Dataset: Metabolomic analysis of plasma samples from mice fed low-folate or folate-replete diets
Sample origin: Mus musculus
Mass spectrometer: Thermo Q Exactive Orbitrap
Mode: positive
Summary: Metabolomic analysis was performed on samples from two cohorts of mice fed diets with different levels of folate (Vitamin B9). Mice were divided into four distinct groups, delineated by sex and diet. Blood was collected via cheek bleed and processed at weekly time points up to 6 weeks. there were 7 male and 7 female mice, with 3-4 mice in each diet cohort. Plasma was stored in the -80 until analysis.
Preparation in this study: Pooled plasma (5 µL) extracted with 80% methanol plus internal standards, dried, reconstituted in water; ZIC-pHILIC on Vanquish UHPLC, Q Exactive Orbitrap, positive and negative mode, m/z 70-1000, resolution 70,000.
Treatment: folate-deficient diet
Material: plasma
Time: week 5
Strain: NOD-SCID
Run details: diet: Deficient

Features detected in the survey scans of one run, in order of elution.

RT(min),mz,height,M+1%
4.75,158.118,1.1e5,-
4.75,212.128,1.0e5,-
4.75,277.199,1.0e5,-
4.75,121.028,7.8e4,-
4.75,163.098,7.3e4,-
4.75,295.128,6.9e4,-
4.77,124.039,9.1e4,-
4.79,175.148,6.6e4,-
4.81,437.170,1.5e5,-
4.81,451.157,1.4e5,-
4.81,184.097,1.1e5,-
4.81,134.118,9.8e4,-
4.83,116.071,4.4e5,-
4.83,84.508,2.0e5,-
4.83,208.072,1.2e5,-
4.83,248.064,1.2e5,-
4.83,193.083,1.1e5,-
4.83,167.101,9.4e4,-
4.83,145.061,9.3e4,-
4.83,336.180,7.3e4,-
4.83,208.155,7.0e4,-
4.83,280.162,6.7e4,-
4.85,112.051,6.5e5,-
4.85,215.139,3.1e5,-
4.85,206.140,1.0e5,-
4.85,237.087,8.5e4,-
4.85,193.159,7.8e4,-
4.85,119.086,7.4e4,-
4.85,256.263,6.7e4,-
4.87,144.138,2.8e5,-
4.87,166.107,2.0e5,-
4.87,182.030,1.2e5,-
4.87,92.639,1.0e5,-
4.87,184.058,1.0e5,-
4.87,88.039,9.7e4,-
4.87,731.605,8.5e4,-
4.87,758.637,8.4e4,-
4.87,278.196,8.4e4,-
4.89,128.101,7.1e5,-
4.89,113.060,2.4e5,-
4.89,134.027,2.0e5,-
4.89,401.247,1.1e5,-
4.89,153.091,8.2e4,-
4.89,864.576,6.8e4,-
4.89,434.038,6.2e4,-
4.91,433.331,3.4e5,-
4.91,84.508,2.1e5,-
4.91,120.076,2.0e5,-
4.91,116.034,1.4e5,-
4.91,359.265,1.1e5,-
4.91,171.063,1.1e5,-
4.91,338.144,9.7e4,-
4.91,161.096,9.2e4,-
4.91,98.984,8.9e4,-
4.91,877.802,8.6e4,-
4.91,796.523,8.1e4,-
4.91,176.071,7.8e4,-
4.91,166.028,7.7e4,-
4.91,89.729,7.5e4,-
4.91,83.049,7.1e4,-
4.91,290.134,6.7e4,-
4.93,149.081,4.5e5,-
4.93,181.053,4.3e5,-
4.93,152.047,4.1e5,-
4.93,621.564,2.1e5,-
4.93,154.044,1.4e5,-
4.93,89.618,1.1e5,-
4.93,215.103,9.4e4,-
4.93,212.112,7.5e4,-
4.93,336.147,7.3e4,-
4.93,151.112,7.2e4,-
4.93,87.287,6.1e4,-
4.95,146.118,6.4e5,-
4.95,241.154,4.2e5,-
4.95,883.776,3.6e5,-
4.95,86.060,3.2e5,-
4.95,163.042,1.6e5,-
4.95,168.150,1.5e5,-
4.95,621.815,1.4e5,-
4.95,245.149,1.2e5,-
4.95,87.175,1.1e5,-
4.95,87.062,8.2e4,-
4.95,139.087,7.5e4,-
4.95,167.034,7.4e4,-
4.95,92.602,7.0e4,-
4.97,98.071,2.3e5,-
4.97,212.014,2.2e5,-
4.97,298.114,2.2e5,-
4.97,252.049,1.2e5,-
4.97,92.082,1.0e5,-
4.97,421.200,8.6e4,-
4.97,90.177,7.1e4,-
4.97,115.123,7.0e4,-
4.97,188.092,6.5e4,-
4.99,212.087,5.7e5,-
4.99,120.076,3.6e5,-
4.99,215.094,2.7e5,-
4.99,886.116,2.1e5,-
4.99,129.066,1.5e5,-
4.99,249.185,1.1e5,-
4.99,768.552,9.7e4,-
4.99,137.096,9.6e4,-
4.99,228.232,9.1e4,-
4.99,121.065,6.8e4,-
4.99,167.106,6.5e4,-
5.01,166.080,4.2e5,-
5.01,548.297,2.7e5,-
5.01,84.508,2.3e5,-
5.01,93.070,2.1e5,-
5.01,121.078,1.9e5,-
5.01,244.064,1.2e5,-
5.01,280.121,9.9e4,-
5.01,746.604,9.9e4,-
5.01,115.075,9.5e4,-
5.01,80.049,9.3e4,-
5.01,168.113,8.9e4,-
5.01,804.069,8.5e4,-
5.01,92.676,6.5e4,-
5.03,168.069,7.0e5,-
5.03,140.079,3.2e5,-
5.03,91.054,1.9e5,-
5.03,404.218,1.7e5,-
5.03,176.121,1.7e5,-
5.03,77.038,1.3e5,-
5.03,84.620,1.1e5,-
5.03,284.124,1.1e5,-
5.03,801.618,1.1e5,-
5.03,251.000,1.0e5,-
5.03,228.123,9.3e4,-
5.03,176.051,9.0e4,-
5.03,812.670,8.2e4,-
5.05,84.285,7.0e5,-
5.05,194.085,5.8e5,14
5.05,882.773,5.2e5,143
5.05,158.090,4.1e5,-
5.05,886.785,2.5e5,-
5.05,167.084,2.3e5,-
5.05,107.049,2.0e5,-
5.05,113.035,1.9e5,-
5.05,74.096,1.8e5,-
5.05,884.110,1.8e5,-
5.05,220.077,1.5e5,-
5.05,119.073,1.4e5,-
5.05,178.118,1.4e5,-
5.05,151.097,1.3e5,-
5.05,558.323,1.3e5,-
5.05,152.107,1.2e5,-
5.05,89.618,1.2e5,-
5.05,90.066,1.1e5,-
5.05,297.159,1.1e5,-
5.05,144.102,1.0e5,-
5.05,92.639,9.9e4,-
5.05,371.315,9.0e4,-
5.05,174.107,8.7e4,-
5.05,185.092,8.0e4,-
5.05,157.086,7.3e4,-
5.07,886.450,3.8e5,-
5.07,210.050,3.7e5,-
5.07,240.142,1.7e5,-
5.07,87.511,1.6e5,-
5.07,217.140,1.4e5,-
5.07,902.813,1.2e5,-
5.07,208.108,1.2e5,-
5.07,87.175,1.2e5,-
5.07,396.168,1.1e5,-
5.07,394.189,1.1e5,-
5.07,132.052,9.9e4,-
5.07,148.076,8.8e4,-
5.07,416.028,8.2e4,-
5.07,87.063,8.1e4,-
5.07,225.123,8.1e4,-
5.07,92.676,7.8e4,-
5.07,119.090,7.3e4,-
5.07,203.102,7.3e4,-
5.07,190.117,7.2e4,-
5.09,190.086,3.8e5,-
5.09,120.076,3.1e5,-
5.09,166.092,2.9e5,-
5.09,207.113,2.6e5,-
5.09,781.254,2.2e5,56
5.09,166.142,2.0e5,-
5.09,120.115,2.0e5,-
5.09,144.081,1.9e5,-
5.09,199.116,1.5e5,-
5.09,175.090,1.1e5,-
5.09,689.557,1.0e5,-
5.09,136.076,9.1e4,-
5.09,129.143,8.8e4,-
5.09,775.600,7.5e4,-
5.09,167.034,7.2e4,-
5.11,166.080,2.6e5,-
5.11,169.084,1.8e5,-
5.11,836.744,1.6e5,-
5.11,380.173,1.2e5,-
5.11,422.184,1.0e5,-
5.11,796.523,9.7e4,-
5.11,192.102,8.7e4,-
5.11,182.085,8.3e4,-
5.13,212.175,2.1e5,-
5.13,353.207,1.4e5,-
